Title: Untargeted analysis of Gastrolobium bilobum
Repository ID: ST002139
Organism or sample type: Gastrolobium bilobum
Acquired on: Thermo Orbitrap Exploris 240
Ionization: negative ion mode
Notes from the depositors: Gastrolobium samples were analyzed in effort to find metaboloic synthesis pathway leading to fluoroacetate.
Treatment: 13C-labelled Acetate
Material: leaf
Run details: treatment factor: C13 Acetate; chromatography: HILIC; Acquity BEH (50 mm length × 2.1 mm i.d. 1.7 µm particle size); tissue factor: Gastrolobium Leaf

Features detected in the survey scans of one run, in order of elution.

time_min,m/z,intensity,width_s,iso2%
2.55,128.9596,5.4e4,6,-
2.55,82.9719,5.0e4,5,-
2.55,191.0561,4.6e5,5,-
2.55,306.9068,8.9e4,3,-
2.55,338.8594,7.6e4,5,-
2.55,100.9048,6.4e4,1,-
2.55,376.8124,5.4e4,4,-
2.55,205.9233,5.3e4,4,-
2.55,404.8464,7.5e4,4,-
2.55,224.8034,6.0e4,5,-
2.56,321.8991,1.0e5,3,-
2.56,126.9050,5.3e4,6,-
2.56,472.8335,7.7e4,2,-
2.56,112.0152,4.8e4,7,-
2.56,386.8412,2.5e5,4,-
2.56,226.9660,1.0e5,5,-
2.56,227.0535,6.0e4,3,-
2.57,89.0244,5.2e5,2,-
2.57,102.9488,1.6e5,13,-
2.57,100.9050,7.8e4,1,-
2.57,108.9356,6.3e4,12,-
2.57,328.8272,9.0e4,6,-
2.57,184.8897,7.2e4,1,-
2.58,193.0717,5.3e4,4,-
2.58,162.8934,7.5e4,2,-
2.58,232.7639,5.6e4,8,-
2.58,144.8944,5.5e4,13,-
2.58,275.9060,5.1e4,6,-
2.58,356.9240,5.0e4,3,-
2.59,228.9791,6.7e4,3,-
2.59,326.8301,2.9e5,14,-
2.59,112.9993,5.2e4,3,-
2.59,160.8927,5.0e4,9,-
2.60,182.9994,1.1e5,3,-
2.60,100.9050,9.0e4,2,-
2.60,234.7615,5.1e4,3,-
2.60,128.8781,1.1e5,14,-
2.60,174.8649,9.4e4,11,-
2.60,178.9043,7.6e4,5,-
2.60,288.9365,1.5e5,6,-
2.60,240.0806,6.9e4,3,-
2.60,228.9824,4.9e4,2,-
2.60,172.8679,4.3e5,19,-
2.60,98.9068,2.1e5,16,-
2.60,146.9234,4.9e4,2,-
2.61,146.9614,1.7e5,11,-
2.61,316.8012,7.4e4,9,-
2.61,138.9069,1.2e5,15,-
2.61,129.9758,9.0e4,16,-
2.62,136.9098,3.6e5,18,-
2.62,176.9603,5.8e4,11,-
2.62,100.9047,7.5e4,2,-
2.62,142.8966,8.5e4,13,-
2.63,120.0316,1.8e5,1,-
2.63,372.9015,1.6e5,10,-
2.63,175.9595,1.4e5,12,-
2.63,225.8973,1.2e5,11,-
2.63,187.8888,7.3e4,7,-
2.63,227.0597,6.5e4,8,-
2.63,126.8810,1.8e5,14,-
2.63,275.8798,7.9e4,15,-
2.63,321.8890,5.9e4,7,-
2.64,518.8316,9.1e4,14,-
2.64,182.8967,3.4e5,17,-
2.64,93.0079,4.7e5,8,-
2.64,440.8885,7.5e4,8,-
2.65,182.9993,1.2e5,1,-
2.65,310.8577,7.0e4,7,-
2.65,318.8909,5.7e4,15,-
2.65,168.8755,5.2e4,11,-
2.65,132.9918,5.5e5,3,-
2.65,178.9490,8.8e4,11,-
2.65,100.9048,6.8e4,3,-
2.65,126.9050,5.8e4,7,-
2.66,434.8714,1.4e5,8,-
2.66,242.9435,2.6e5,16,-
2.66,68.9960,1.1e5,3,-
2.66,320.8864,5.8e5,20,-
2.66,450.8443,1.7e5,10,-
2.67,304.9147,4.2e5,10,-
2.68,89.0244,5.6e5,7,-
2.68,502.8589,9.2e4,4,-
2.68,100.9050,7.7e4,1,-
2.68,132.9918,5.5e5,2,-
2.69,229.0089,7.2e4,13,-
2.69,224.8035,5.4e4,5,-
2.69,227.8943,4.9e4,10,-
2.69,68.9960,1.1e5,2,-
2.69,100.9049,7.5e4,1,-
2.69,160.8927,5.2e4,7,-
2.69,91.0106,6.9e4,3,-
2.70,91.0001,3.1e5,3,-
2.70,388.8740,1.8e5,19,-
2.72,100.9050,5.9e4,1,-
2.72,68.9960,1.2e5,5,-
2.73,100.9045,5.6e4,2,-
2.73,229.8742,5.3e4,9,-
2.73,191.9322,1.0e5,1,-
2.73,89.0244,5.6e5,2,-
2.73,93.0206,1.5e5,2,-
2.74,182.9991,1.3e5,1,-
2.74,132.9918,5.6e5,1,-
2.74,229.0089,8.2e4,3,-
2.74,80.0016,5.2e4,11,-
2.76,182.9989,1.2e5,2,-
2.76,227.0580,7.3e4,4,-
2.76,191.9463,4.9e4,3,-
2.77,228.9791,8.1e4,8,-
2.77,180.8620,6.4e4,8,-
2.78,100.9048,6.5e4,3,-
2.78,227.0539,6.2e4,4,-
2.78,210.8842,4.9e4,9,-
2.79,456.8612,7.8e4,3,-
2.79,228.9822,5.0e4,4,-
2.79,229.0086,6.7e4,3,-
2.79,466.8165,1.3e5,22,-
2.79,534.8042,9.3e4,21,-
2.80,285.9085,1.1e5,14,-
2.80,100.9050,5.9e4,1,-
2.80,80.0016,5.2e4,3,-
2.83,182.9991,1.4e5,1,-
2.83,227.0576,6.9e4,1,-
2.83,96.0203,5.2e4,2,-
2.83,228.9792,7.3e4,1,-
2.84,227.0536,5.7e4,1,-
2.85,89.0244,5.0e5,1,-
2.86,102.9488,1.5e5,8,-
2.86,144.9433,7.1e4,2,-
2.86,100.9049,6.1e4,2,-
2.87,68.0016,1.3e5,2,-
2.87,191.0198,9.9e4,10,-
2.87,144.8944,5.6e4,5,-
2.88,191.9321,8.6e4,7,-
2.89,89.0244,5.6e5,2,-
2.90,100.9048,5.5e4,2,-
2.91,366.9845,7.7e4,9,-
2.91,298.8350,5.2e4,7,-
2.91,205.9233,4.9e4,2,-
2.92,227.0586,7.2e4,5,-
2.92,207.9762,1.8e5,9,-
2.92,308.8638,8.6e4,15,-
2.92,100.9048,5.6e4,2,-
2.93,232.9521,8.9e4,8,-
2.93,181.9768,1.5e5,7,-
2.93,231.9552,7.6e4,6,-
2.94,152.9786,3.3e5,7,-
2.94,306.9376,2.5e5,12,-
2.94,102.9488,1.5e5,11,-
2.94,257.9552,1.3e5,8,-
2.94,68.0016,1.2e5,2,-
2.94,184.9504,8.2e4,8,-
2.94,196.8944,5.4e4,2,-
2.94,353.8489,9.5e4,6,-
2.94,334.8635,8.9e4,9,-
2.94,207.9311,7.5e4,10,-
2.94,202.9610,5.7e4,4,-
2.94,182.9801,1.3e5,5,-
2.94,456.8618,5.8e4,1,-
2.95,337.8610,7.4e4,3,-
2.95,258.9593,6.1e4,9,-
2.95,208.9770,6.1e4,5,-
2.95,387.8426,5.6e4,3,-
2.95,136.9837,5.5e4,9,-
2.95,235.9261,2.9e5,31,-
2.95,100.9048,5.7e4,1,-
2.95,204.9566,2.5e5,10,-
2.95,233.9306,6.0e4,1,-
2.95,210.9498,9.2e4,7,-
2.96,240.0807,5.5e4,2,-
2.96,150.9829,4.9e4,6,-
2.96,280.9384,1.2e5,8,-
2.96,234.7618,5.9e4,1,-
2.96,212.8818,5.6e4,5,-
2.96,229.9975,5.9e5,46,-
2.96,75.0087,1.8e5,48,-
2.96,93.0206,1.4e5,1,-
2.96,289.9368,1.1e5,13,-
2.96,307.8560,7.3e4,4,-
2.97,258.9514,1.4e5,9,-
2.97,227.0558,9.4e4,2,-
2.97,210.9836,1.3e5,16,-
2.97,100.9049,7.7e4,5,-
2.97,93.0079,5.6e5,5,-
2.97,476.7761,5.8e4,11,-
2.97,159.8868,9.0e4,10,-
2.97,161.8845,6.9e4,3,-
2.98,206.9661,5.4e4,3,-
2.98,166.9937,1.5e5,19,-
2.98,316.8013,6.6e4,10,-
2.98,126.9050,6.2e4,5,-
2.99,163.0248,1.0e5,10,-
2.99,227.0604,7.1e4,4,-
2.99,146.0347,5.5e4,3,-
2.99,224.9087,1.6e5,10,-
2.99,202.0727,5.2e4,2,-
3.00,68.9960,2.1e5,9,-
3.00,126.8810,1.3e5,10,-
3.00,136.8631,3.4e5,33,-
3.00,128.9749,6.7e4,7,-
3.00,482.7890,6.5e4,8,-
3.00,346.9784,1.6e5,7,-
3.00,178.8652,5.1e4,6,-
3.01,224.8034,7.7e4,10,-
3.01,174.8650,8.4e4,5,-
3.01,187.9418,5.4e4,6,-
3.01,183.0034,6.8e4,1,-
3.02,232.9319,5.3e4,5,-
3.02,180.9786,4.8e4,2,-
3.02,210.8841,7.7e4,5,-
3.03,161.8846,5.5e4,2,-
3.03,187.8610,3.3e5,18,-
3.04,232.7638,6.8e4,5,-
3.04,182.9991,1.3e5,2,-
3.04,214.8799,1.1e5,9,-
3.05,227.0543,6.9e4,1,-
3.05,191.8551,6.3e4,2,-
3.05,189.8581,2.6e5,13,-
3.05,384.8461,5.1e4,8,-
3.06,121.0393,5.2e4,1,-
3.06,87.0087,1.3e5,13,-
3.07,182.9990,1.4e5,1,-
3.07,227.0584,7.7e4,8,-
3.08,191.8551,5.9e4,2,-
3.08,182.9778,1.5e5,12,-
3.08,344.9790,7.3e4,5,-
3.08,66.0098,1.1e5,1,-
3.08,244.9854,8.1e4,12,-
3.08,182.9802,1.5e5,3,-
3.08,404.8462,1.2e5,10,-
3.09,196.8943,6.4e4,13,-
3.09,93.0079,4.9e5,3,-
3.10,199.0069,5.7e4,3,-
3.10,146.0347,7.2e4,2,-
3.10,68.9960,1.3e5,3,-
3.10,168.9894,5.4e4,9,-
3.11,376.8125,6.2e4,21,-
3.11,172.8304,6.1e4,3,-
3.11,540.8210,5.1e4,14,-
3.12,182.9993,1.4e5,2,-
3.12,472.8336,1.3e5,15,-
3.12,229.0089,8.3e4,3,-
3.12,340.8358,7.7e4,3,-
3.12,164.9570,5.0e4,3,-
3.12,68.0016,1.3e5,1,-
3.12,332.8695,5.0e4,4,-
3.13,113.9889,1.4e5,31,-
3.13,164.8361,1.1e5,18,-
3.13,68.9960,1.5e5,6,-
3.14,66.0098,8.9e4,4,-
3.14,80.0016,5.1e4,4,-
3.14,182.9803,1.2e5,1,-
3.14,183.0041,6.0e4,2,-
3.15,93.0079,4.6e5,1,-
3.15,162.8391,3.3e5,22,-
3.15,408.8231,1.0e5,8,-
3.15,227.0545,6.6e4,1,-
3.16,258.9159,3.9e5,26,-
3.16,378.9184,5.9e4,13,-
3.17,93.0078,4.8e5,2,-
3.17,160.8420,3.2e5,23,-
3.17,228.9821,6.1e4,1,-
3.17,146.9234,5.1e4,7,-
3.17,182.9991,1.1e5,2,-
3.18,182.9802,1.2e5,2,-
3.18,226.8012,5.1e4,5,-
3.19,326.9034,3.2e5,22,-
3.20,248.8871,7.0e4,11,-
3.20,394.8908,2.1e5,17,-
3.21,310.9311,8.7e4,16,-
3.21,89.0244,6.0e5,3,-
3.21,456.8613,7.2e4,8,-
3.21,96.0203,6.0e4,2,-
3.22,182.9994,1.1e5,1,-
3.22,264.8819,6.1e4,12,-
3.23,68.9960,1.4e5,3,-
3.23,194.9888,5.0e4,2,-
3.24,89.0244,5.7e5,2,-
3.24,155.8742,1.0e5,11,-
3.26,191.0561,1.9e5,24,-
3.26,87.0087,1.3e5,13,-
3.27,68.9958,1.3e5,2,-
3.27,66.0098,9.4e4,1,-
3.27,182.9990,1.0e5,1,-
3.28,462.8783,6.8e4,8,-
3.28,232.9445,5.8e4,4,-
3.28,89.0244,5.4e5,2,-
3.28,68.9959,8.7e4,1,-
3.28,275.9061,6.1e4,13,-
3.30,93.0206,1.5e5,2,-
3.30,113.9889,1.2e5,9,-
3.30,68.0016,1.1e5,2,-
3.30,227.0583,6.3e4,5,-
3.31,384.8620,6.5e4,6,-
3.32,68.9959,1.2e5,2,-
3.32,316.8746,7.9e4,15,-
3.32,157.8719,6.0e4,10,-
3.32,89.0244,5.3e5,1,-
3.33,68.9958,9.9e4,1,-
3.34,212.9792,9.7e4,31,-
3.34,182.9992,8.5e4,3,-
3.34,343.8936,5.1e4,8,-
3.34,129.9758,2.3e5,21,-
3.35,93.0079,5.2e5,6,-
3.35,89.0244,5.5e5,4,-
3.35,87.0087,1.2e5,14,-
3.35,182.9776,8.2e4,2,-
3.36,265.9506,5.9e4,7,-
3.37,248.9605,2.8e5,17,-
3.37,68.9959,1.2e5,4,-
3.38,182.9776,6.7e4,1,-
3.38,384.9354,8.1e4,9,-
3.39,197.9632,4.0e5,27,-
3.39,238.9317,6.5e4,9,-
3.39,240.8708,6.3e4,16,-
3.39,306.9191,5.9e4,5,-
3.39,100.9336,4.6e5,2,-
3.39,182.9778,6.8e4,2,-
3.40,102.9568,1.1e5,16,-
3.40,247.9600,1.1e5,23,-
3.40,227.0553,5.5e4,4,-
3.41,333.9383,5.4e4,5,-
3.42,93.0079,4.6e5,2,-
3.42,116.9285,4.1e5,4,-
3.42,170.8333,1.0e5,8,-
3.42,316.9480,1.5e5,16,-
3.42,396.8913,5.6e4,8,-
3.42,172.8305,5.0e4,6,-
3.43,104.9538,5.1e4,3,-
3.43,68.9958,9.1e4,3,-
3.43,168.8363,5.6e4,8,-
3.44,116.9285,5.4e5,1,-
3.45,89.0244,4.4e5,1,-
3.45,93.0079,4.3e5,3,-
3.45,195.9058,6.6e4,4,-
3.45,101.9414,6.2e4,7,-
3.45,273.8911,5.9e4,8,-
3.45,171.9469,1.6e5,7,-
3.45,367.9065,5.9e4,11,-
3.45,174.9262,5.6e4,8,-
3.46,119.9470,1.1e5,13,-
3.46,82.9719,5.4e4,16,-
3.46,119.9076,5.7e4,14,-
3.47,68.9957,9.6e4,2,-
3.47,89.0244,4.1e5,1,-
3.47,194.9058,3.6e5,10,-
3.47,252.9034,5.6e4,6,-
3.48,101.9337,3.3e5,3,-
3.48,177.9031,1.2e5,9,-
3.48,223.9086,7.2e4,8,-
3.48,330.8989,5.5e4,9,-
3.48,196.9019,5.3e4,6,-
3.49,89.0244,4.2e5,2,-
3.49,213.8798,3.0e5,9,-
3.49,215.8767,1.2e5,8,-
3.49,262.9116,5.8e4,6,-
3.49,173.8289,5.4e4,2,-
3.50,93.0079,4.4e5,4,-
3.50,101.9337,3.9e5,1,-
3.51,171.8315,1.9e5,9,-
3.51,174.8871,5.6e4,9,-
3.52,315.8335,4.9e4,9,-
3.52,167.8367,2.8e5,10,-
3.52,169.8340,3.7e5,9,-
3.52,328.9038,1.1e5,15,-
3.53,184.9159,8.5e4,9,-
3.53,256.8463,8.9e4,7,-
3.54,120.0316,1.8e5,3,-
3.54,93.0079,4.0e5,1,-
3.54,201.9061,2.4e5,10,-
3.54,68.9958,6.4e4,3,-
3.54,191.8579,6.0e4,7,-
3.55,101.9337,5.6e5,1,-
3.55,259.8162,7.6e4,7,-
3.55,189.8615,7.7e4,3,-
3.55,221.9029,8.0e4,9,-
3.55,227.0567,6.0e4,1,-
3.56,185.9112,8.6e4,10,-
3.56,80.0016,5.3e4,3,-
3.56,216.8805,1.7e5,8,-
3.56,144.9160,5.0e4,4,-
3.57,129.9758,1.1e5,1,-
3.57,218.8765,9.1e4,6,-
3.57,68.9958,5.8e4,2,-
3.58,160.9355,6.2e4,9,-
3.58,195.8109,1.4e5,7,-
3.59,199.8050,9.4e4,7,-
3.59,68.9958,7.0e4,2,-
3.59,91.0073,2.5e5,3,-
3.61,130.9396,5.0e4,3,-
3.61,235.8439,6.2e4,15,-
3.62,99.9258,9.2e4,14,-
3.63,130.9395,5.6e4,1,-
3.63,100.9291,5.3e4,1,-
3.63,144.9158,5.3e4,3,-
3.64,130.9395,5.2e4,1,-
3.65,100.9291,5.7e4,1,-
3.65,200.8522,5.1e4,1,-
3.66,93.0078,3.1e5,1,-
3.67,100.9290,5.6e4,3,-
3.67,144.9159,5.6e4,3,-
